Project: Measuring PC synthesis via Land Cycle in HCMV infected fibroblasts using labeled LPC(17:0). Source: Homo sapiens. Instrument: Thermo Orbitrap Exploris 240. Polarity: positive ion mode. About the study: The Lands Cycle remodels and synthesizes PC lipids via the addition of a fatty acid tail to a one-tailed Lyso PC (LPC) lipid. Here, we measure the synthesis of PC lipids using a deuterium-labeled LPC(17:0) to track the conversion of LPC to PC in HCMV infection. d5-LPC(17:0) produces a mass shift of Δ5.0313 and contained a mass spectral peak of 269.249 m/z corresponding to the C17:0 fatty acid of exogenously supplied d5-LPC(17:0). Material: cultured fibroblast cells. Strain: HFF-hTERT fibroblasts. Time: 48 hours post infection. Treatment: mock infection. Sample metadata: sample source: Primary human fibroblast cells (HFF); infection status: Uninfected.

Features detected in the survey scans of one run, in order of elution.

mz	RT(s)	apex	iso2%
710.665	526	5.8e5	10
591.535	526	5.4e5	-
825.682	526	3.3e5	-
706.613	526	2.2e5	-
762.543	526	1.9e5	-
715.697	526	1.6e5	-
942.655	526	1.6e5	-
642.618	526	1.6e5	-
730.692	526	1.5e5	-
522.524	526	1.3e5	-
651.553	526	1.2e5	-
892.678	526	1.1e5	-
668.618	526	8.0e4	-
748.527	526	6.7e4	-
654.639	526	5.6e4	-
836.694	526	4.4e5	-
814.712	526	3.9e5	-
660.628	526	1.2e5	-
973.656	526	7.9e4	-
768.588	526	5.0e4	-
880.678	527	1.2e5	-
825.617	527	8.0e4	-
919.683	527	6.4e4	-
813.544	527	5.5e4	-
851.697	528	4.3e5	-
738.543	528	2.9e5	-
895.639	528	1.1e5	-
618.618	528	9.8e4	-
940.637	528	8.8e4	-
850.667	528	7.3e4	-
766.580	528	7.3e4	-
725.531	528	6.2e4	-
741.643	528	5.8e4	-
762.527	528	5.3e4	-
721.595	529	5.5e5	-
716.640	529	3.4e5	-
681.602	529	3.2e5	-
800.733	529	2.1e5	-
918.654	529	1.9e5	-
658.611	529	1.7e5	-
835.694	529	1.6e5	-
854.718	529	8.7e4	-
840.727	529	7.2e4	-
665.569	529	6.0e4	-
848.694	530	5.2e5	-
723.733	530	4.1e5	-
868.678	530	2.8e5	23
664.624	530	1.2e5	-
749.729	530	9.9e4	-
808.701	530	9.1e4	-
899.651	530	7.8e4	-
826.712	531	4.5e5	-
724.644	531	3.5e5	-
905.668	531	3.0e5	16
830.663	531	2.9e5	-
715.509	531	1.7e5	-
864.700	531	1.4e5	-
740.640	531	1.1e5	-
850.629	531	9.3e4	-
1037.798	531	9.0e4	-
641.627	531	7.2e4	-
402.208	531	6.0e4	-
683.318	531	5.6e4	-
885.709	531	5.2e4	-
669.577	531	2.6e5	-
625.540	531	2.5e5	-
922.658	531	1.6e5	-
788.652	531	1.2e5	-
732.628	531	1.0e5	-
732.499	531	8.3e4	-
762.637	531	7.4e4	-
896.643	531	7.3e4	-
577.517	532	1.4e5	-
874.711	532	1.1e5	-
944.670	532	1.1e5	-
794.603	532	9.5e4	-
810.636	532	7.5e4	-
415.212	532	5.1e4	-
674.624	533	5.5e5	-
775.744	533	5.3e5	-
696.606	533	3.7e5	-
735.733	533	3.6e5	-
327.289	533	3.1e5	-
686.584	533	2.9e5	-
863.696	533	2.4e5	-
612.607	533	2.4e5	-
774.749	533	1.6e5	-
882.654	533	1.4e5	-
707.702	533	1.2e5	-
692.635	533	1.2e5	-
764.558	533	1.2e5	-
692.666	533	1.2e5	-
652.587	533	1.2e5	-
852.727	533	1.1e5	-
673.629	533	1.0e5	-
657.542	533	8.5e4	-
881.681	533	6.8e4	-
762.590	533	6.5e4	-
1267.149	534	2.4e5	-
702.543	534	2.0e5	-
756.687	534	1.2e5	-
827.672	534	9.6e4	-
399.338	534	7.2e4	-
873.709	534	7.0e4	-
850.748	534	6.9e4	-
313.274	535	4.4e5	-
687.514	535	4.0e5	-
534.524	535	3.9e5	-
742.672	535	2.7e5	-
670.633	535	2.4e5	-
658.578	535	1.9e5	-
597.545	535	1.9e5	-
663.533	535	1.8e5	-
641.582	535	1.8e5	-
660.614	535	1.6e5	-
628.587	535	1.3e5	-
744.707	535	1.2e5	-
677.485	535	1.2e5	-
1244.060	535	1.1e5	-
1009.803	535	1.0e5	-
679.430	535	1.0e5	-
789.656	535	7.9e4	-
277.180	535	7.0e4	-
696.649	535	2.0e5	-
766.655	535	1.8e5	-
704.504	535	1.3e5	-
640.624	535	1.3e5	-
569.367	535	8.2e4	-
666.572	535	8.0e4	-
467.262	535	7.1e4	-
685.516	535	5.5e4	-
719.606	535	5.5e4	-
579.582	536	2.7e5	-
792.671	536	2.0e5	-
801.656	536	8.7e4	-
824.697	536	8.5e4	-
861.709	537	1.5e5	-
784.665	537	1.1e5	-
680.702	537	1.1e5	-
728.558	537	9.6e4	-
517.447	537	7.0e4	-
663.648	537	5.9e4	-
856.678	538	2.7e5	-
606.618	538	2.2e5	-
826.668	538	1.4e5	-
894.693	538	1.3e5	-
776.558	538	1.2e5	-
603.532	538	9.3e4	-
563.540	538	8.5e4	-
762.543	538	5.9e4	-
664.587	539	2.7e5	-
646.611	539	2.2e5	-
828.728	539	1.9e5	-
669.543	539	1.8e5	-
850.710	539	1.8e5	-
748.680	539	1.4e5	-
956.670	539	1.0e5	-
725.749	539	9.7e4	-
661.617	539	8.3e4	-
640.587	540	6.0e5	-
724.681	540	3.0e5	-
668.655	540	1.4e5	-
339.289	540	9.6e4	-
697.608	540	7.6e4	-
661.517	540	6.5e4	-
645.543	540	5.4e5	-
605.550	540	3.6e5	-
674.644	540	2.3e5	-
656.634	540	2.3e5	-
536.540	540	1.8e5	-
932.670	540	1.5e5	-
665.569	540	1.5e5	-
696.626	540	1.3e5	-
743.540	540	6.2e4	-
740.676	541	4.6e5	13
752.558	541	2.5e5	-
691.527	541	1.8e5	-
840.700	541	1.3e5	-
668.582	541	1.3e5	-
954.652	541	6.6e4	-
724.527	541	6.4e4	-
762.590	541	5.3e4	-
509.456	542	4.2e5	-
632.634	542	3.9e5	-
752.676	542	1.5e5	-
793.674	542	9.9e4	-
672.626	543	5.3e5	-
737.749	543	3.4e5	-
751.765	543	2.1e5	-
777.760	543	1.3e5	-
676.640	543	1.1e5	-
862.711	543	1.0e5	-
840.727	543	7.1e4	-
887.725	543	5.5e4	-
776.653	543	5.5e4	-
839.698	544	2.2e5	-
708.629	544	9.3e4	-
876.764	544	8.4e4	-
647.559	544	7.6e4	-
786.636	544	7.3e4	-
